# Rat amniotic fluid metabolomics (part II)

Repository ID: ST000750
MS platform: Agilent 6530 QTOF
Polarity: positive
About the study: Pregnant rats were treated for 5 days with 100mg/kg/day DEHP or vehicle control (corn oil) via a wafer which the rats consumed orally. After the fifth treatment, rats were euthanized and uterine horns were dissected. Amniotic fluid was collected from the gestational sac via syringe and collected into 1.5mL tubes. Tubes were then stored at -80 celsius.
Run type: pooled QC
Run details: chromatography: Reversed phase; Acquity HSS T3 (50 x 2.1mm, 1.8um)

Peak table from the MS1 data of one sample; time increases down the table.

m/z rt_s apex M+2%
463.728 614 9.1e3 -
474.719 614 8.2e3 -
291.113 614 6.5e3 -
314.810 614 6.3e3 -
131.107 614 4.7e3 -
678.084 614 4.3e3 -
123.057 614 4.1e3 -
327.477 618 1.5e4 -
482.728 618 6.4e3 -
490.711 618 4.0e3 -
486.598 619 3.9e3 -
131.107 622 4.8e3 -
521.260 622 4.5e3 -
291.113 622 5.6e3 -
123.057 622 4.0e3 -
207.159 623 9.3e3 -
555.805 625 6.9e3 -
190.086 625 2.2e4 -
130.065 625 5.4e3 -
606.575 628 8.3e3 -
606.827 629 1.2e4 -
607.327 629 4.3e3 -
629.319 630 4.1e3 -
607.564 631 5.5e3 -
629.569 631 5.1e3 -
486.450 631 4.2e3 -
607.813 631 6.9e3 -
467.252 637 1.1e4 -
404.556 639 1.3e4 -
606.329 639 6.6e3 -
234.082 639 6.5e3 -
149.060 639 4.4e3 -
285.096 640 1.3e4 -
569.316 642 9.6e3 8
247.096 642 4.7e3 -
776.836 643 1.9e4 -
530.876 643 9.6e3 -
787.828 643 7.5e3 -
184.992 643 4.5e3 -
310.202 645 1.2e4 -
211.095 646 1.6e4 -
134.547 646 5.1e3 -
171.102 647 5.2e3 -
312.218 648 5.8e3 -
906.407 649 1.4e4 25
614.976 649 5.8e3 -
453.707 650 3.1e4 -
472.681 650 1.2e4 -
315.457 650 8.9e3 -
310.203 653 7.9e3 -
432.901 654 4.2e3 -
634.354 659 5.8e3 -
264.680 662 5.4e3 -
296.123 664 5.8e3 -
601.266 664 5.3e3 12
227.126 666 6.8e3 -
195.101 666 5.9e3 -
637.311 668 1.5e4 -
493.916 668 5.8e3 -
637.061 668 1.2e4 -
721.397 668 9.4e3 -
217.048 669 2.4e4 -
163.040 670 5.2e3 -
310.202 672 5.0e3 -
613.341 673 5.3e3 -
318.166 673 4.5e3 -
498.834 674 5.9e3 -
623.044 674 5.5e3 -
817.739 674 1.3e4 -
623.292 674 7.7e3 -
499.034 674 5.0e3 -
623.038 674 4.6e3 -
468.906 676 1.4e4 -
408.239 676 8.1e3 -
694.872 676 5.4e3 -
705.865 676 4.8e3 -
351.932 676 1.3e4 -
352.183 676 9.8e3 -
708.357 680 5.3e3 -
229.141 680 4.8e3 -
531.769 681 2.3e4 -
531.519 681 2.0e4 -
425.617 681 3.9e3 -
522.017 684 2.1e4 -
695.354 684 9.4e3 -
522.518 684 6.2e3 -
521.767 685 1.9e4 -
384.175 688 4.5e3 -
167.013 691 2.1e4 -
546.778 691 6.8e3 -
547.028 691 8.2e3 -
310.202 692 2.1e4 -
333.145 694 9.8e3 4
231.092 696 3.9e3 -
143.997 699 5.2e3 -
805.406 699 4.5e3 15
422.180 699 4.0e3 -
213.067 701 6.4e3 -
340.177 702 4.4e3 -
577.102 706 1.7e4 -
577.301 706 1.5e4 -
721.126 706 1.4e4 -
576.901 706 1.0e4 -
577.502 706 9.9e3 -
720.876 706 8.5e3 -
577.703 706 4.5e3 -
577.698 706 4.7e3 -
193.087 710 5.8e3 -
449.762 710 5.0e3 -
310.202 711 1.9e4 -
398.155 712 1.1e4 9
370.495 712 9.9e3 -
360.509 712 5.8e3 -
554.735 712 5.6e3 -
550.261 712 4.3e3 -
558.243 712 4.1e3 -
566.228 712 4.0e3 -
370.161 712 6.2e3 -
377.820 712 5.3e3 -
366.503 712 4.6e3 -
481.595 715 3.9e3 -
965.473 719 3.9e3 -
492.229 720 8.0e3 -
492.479 720 7.8e3 -
964.477 720 6.7e3 -
655.970 720 5.2e3 -
333.145 721 1.6e4 -
698.786 723 9.1e3 -
717.758 723 4.6e3 -
354.128 725 2.2e4 -
638.723 725 5.5e3 -
630.742 725 4.2e3 -
619.749 726 9.1e3 -
293.036 726 5.7e3 -
114.503 727 2.2e4 -
123.508 727 1.8e4 -
144.019 727 1.7e4 -
288.055 727 1.4e4 -
135.017 727 1.2e4 -
191.071 727 1.1e4 -
439.137 727 9.0e3 8
728.358 727 6.2e3 -
93.990 727 5.7e3 -
186.009 727 4.1e3 -
247.030 727 9.4e3 -
253.045 727 4.8e3 -
686.950 729 1.5e4 -
686.749 729 1.4e4 -
687.149 729 1.1e4 -
572.626 729 8.3e3 -
687.351 729 7.2e3 -
858.438 729 4.3e3 -
572.294 729 4.2e3 -
572.459 730 8.1e3 -
686.548 730 7.1e3 -
460.782 730 4.4e3 -
858.187 730 4.0e3 -
301.119 731 6.1e3 -
823.215 731 3.8e3 -
485.279 732 2.7e4 -
144.000 733 5.1e3 -
765.706 735 1.1e4 -
585.272 737 1.7e4 10
362.117 742 1.5e4 9
763.969 749 4.0e3 -
521.765 753 4.4e3 -
443.005 755 1.2e4 -
456.995 755 4.6e3 -
442.756 755 1.1e4 -
456.744 755 5.8e3 -
447.507 756 1.8e4 -
447.258 756 1.8e4 -
448.009 756 4.1e3 -
486.774 757 7.4e3 -
487.025 757 7.3e3 -
648.696 757 5.9e3 -
551.619 758 1.0e4 -
299.113 761 7.0e3 -
506.041 762 8.6e3 -
505.791 762 6.6e3 -
482.735 764 1.7e4 -
501.708 764 1.1e4 -
682.099 764 1.0e4 -
682.350 764 8.3e3 -
964.462 764 6.3e3 19
681.850 764 6.1e3 -
399.228 765 7.1e3 -
543.285 766 1.8e4 -
543.035 766 1.5e4 -
730.355 766 6.5e3 -
556.254 766 4.3e3 -
552.259 766 2.1e4 -
552.009 766 1.6e4 -
735.677 766 5.2e3 -
442.212 766 4.3e3 -
556.002 766 4.2e3 -
886.426 767 4.5e3 -
729.857 773 4.9e3 10
492.229 774 2.1e4 -
416.872 775 1.2e4 -
574.306 775 7.2e3 -
574.106 776 8.8e3 -
717.382 776 8.0e3 -
574.507 776 4.9e3 -
717.132 776 4.4e3 -
573.906 776 5.3e3 -
655.531 777 5.1e3 -
819.413 777 4.8e3 -
655.730 777 4.7e3 -
819.161 777 4.4e3 -
704.398 779 4.6e3 -
332.245 780 4.0e3 -
657.349 782 6.9e3 -
269.139 782 5.1e3 -
138.034 783 2.3e4 -
158.547 783 1.0e4 -
307.087 783 2.6e4 -
191.107 783 2.3e4 4
240.160 783 2.2e4 -
205.122 783 2.0e4 6
275.061 783 1.9e4 16
254.141 783 1.8e4 -
321.066 783 9.1e3 -
237.114 783 6.8e3 -
497.185 783 5.5e3 -
511.164 783 4.7e3 17
159.116 784 4.5e3 -
129.028 784 4.4e3 -
591.317 786 9.5e3 -
645.344 786 4.3e3 -
634.354 787 7.7e3 -
723.864 788 4.6e3 -
464.193 789 2.5e4 6
723.614 789 5.1e3 -
177.127 791 5.8e3 -
609.327 792 5.2e3 -
593.333 792 4.6e3 11
609.078 792 4.1e3 -
646.572 793 5.3e3 -
258.110 798 4.7e3 -
361.202 807 6.4e3 -
882.464 808 5.5e3 -
347.161 811 1.3e4 -
236.072 812 6.9e3 -
482.995 813 1.4e4 -
483.246 813 1.4e4 -
946.010 813 8.6e3 -
643.659 813 7.3e3 -
367.209 813 4.6e3 -
483.748 814 3.9e3 -
648.283 819 9.4e3 -
863.711 819 4.9e3 -
851.063 820 1.4e4 -
858.391 820 8.5e3 -
648.034 820 7.9e3 -
464.219 820 7.0e3 6
728.870 824 6.1e3 -
728.620 824 4.2e3 -
225.112 825 1.1e4 -
889.613 827 5.1e3 -
889.813 827 4.4e3 -
385.199 832 3.0e4 7
367.210 833 1.2e4 -
678.606 836 4.5e3 -
678.357 836 4.9e3 -
347.161 838 1.8e4 -
369.145 838 4.1e3 -
671.675 841 6.0e3 -
287.130 842 5.2e3 38
315.133 844 4.4e3 -
689.838 844 8.5e3 -
689.586 844 5.6e3 -
132.003 844 5.2e3 -
241.141 849 7.7e3 -
670.992 849 6.4e3 -
513.234 849 5.4e3 -
512.983 849 5.3e3 -
683.642 849 5.2e3 -
678.321 849 4.8e3 -
209.116 850 4.4e3 -
756.187 850 3.9e3 -
755.985 851 5.6e3 -
755.785 851 4.6e3 -
367.210 855 5.9e3 -
151.075 856 3.9e3 -
265.145 857 7.2e3 19
287.127 857 4.5e3 -
247.132 857 4.3e3 -
197.116 859 4.9e3 -
719.999 859 5.6e3 -
719.801 860 5.3e3 -
261.111 861 1.2e4 -
858.793 863 6.0e3 -
858.396 864 9.7e3 -
858.596 864 8.5e3 -
858.196 864 7.3e3 -
213.146 865 6.5e3 -
314.233 866 1.3e4 6
315.135 869 7.1e3 -
761.397 871 6.7e3 -
182.118 872 4.6e3 -
261.110 873 1.6e4 -
367.209 874 5.6e3 -
830.430 876 7.4e3 -
837.758 876 4.1e3 -
632.810 877 4.9e3 -
191.164 877 4.3e3 -
358.260 878 4.2e3 -
149.022 879 9.1e3 -
223.099 879 6.3e3 -
192.139 881 9.4e3 -
315.121 881 5.2e3 -
238.176 882 3.9e3 -
321.132 884 4.2e3 -
221.117 888 4.0e3 -
790.682 898 4.7e3 -
142.967 900 6.4e3 -
245.079 900 2.3e4 -
657.687 907 4.6e3 -
151.558 907 4.1e3 -
315.122 908 5.0e3 -
490.208 910 4.4e3 -
367.210 912 1.2e4 11
233.118 912 6.7e3 -
301.075 912 4.8e3 -
273.110 912 2.7e4 -
268.156 913 4.2e3 -
127.985 913 4.4e3 -
158.154 916 1.7e4 -
180.136 916 1.6e4 -
357.204 918 5.2e3 -
168.984 918 4.0e3 -
271.206 920 1.3e4 -
480.174 920 8.0e3 13
254.176 921 9.5e3 -
328.248 921 9.5e3 -
219.138 921 4.9e3 -
448.147 921 4.9e3 17
489.174 921 2.2e4 -
413.138 921 8.9e3 -
367.211 922 2.5e4 6
490.179 923 6.3e3 -
345.138 924 2.7e4 37
695.362 924 4.2e3 -
315.125 925 5.0e3 -
317.136 926 1.6e4 -
328.249 929 5.5e3 -
821.433 932 9.7e3 -
265.177 932 3.9e3 -
374.025 937 9.6e3 13
97.970 938 5.8e3 -
172.977 938 2.1e4 -
315.124 940 1.3e4 -
247.131 942 6.5e3 -
317.136 942 5.9e3 -
138.550 943 2.2e4 -
160.545 943 1.6e4 -
181.084 943 1.6e4 -
325.060 943 9.3e3 -
279.056 943 6.0e3 -
320.082 943 5.5e3 -
260.082 943 4.6e3 -
241.111 943 4.4e3 -
118.035 944 6.4e3 -
139.052 944 4.2e3 -
509.149 945 4.3e3 -
326.050 946 6.2e3 -
274.183 946 3.9e3 -
342.101 946 6.6e3 -
274.185 946 3.9e3 -
315.055 947 2.6e4 -
310.076 947 2.3e4 4
231.102 947 2.3e4 -
499.143 947 2.0e4 7
253.084 947 1.5e4 -
351.102 947 1.5e4 -
250.076 947 1.4e4 -
230.094 947 1.3e4 -
185.097 947 1.2e4 -
367.074 947 6.6e3 -
275.067 947 5.1e3 -
729.236 947 4.3e3 -
135.029 947 2.4e4 -
357.066 947 5.2e3 -
269.051 947 4.8e3 -
135.531 947 4.2e3 -
315.117 948 1.9e4 -
244.191 951 1.5e4 -
226.180 951 1.0e4 -
266.173 951 2.6e4 4
664.144 951 4.6e3 -
663.945 951 4.2e3 -
829.680 951 4.0e3 -
194.111 952 8.6e3 -
829.929 952 4.0e3 -
371.241 952 7.2e3 -
317.137 953 4.3e3 -
245.115 953 1.1e4 -
223.133 954 5.8e3 -
247.131 958 4.6e3 -
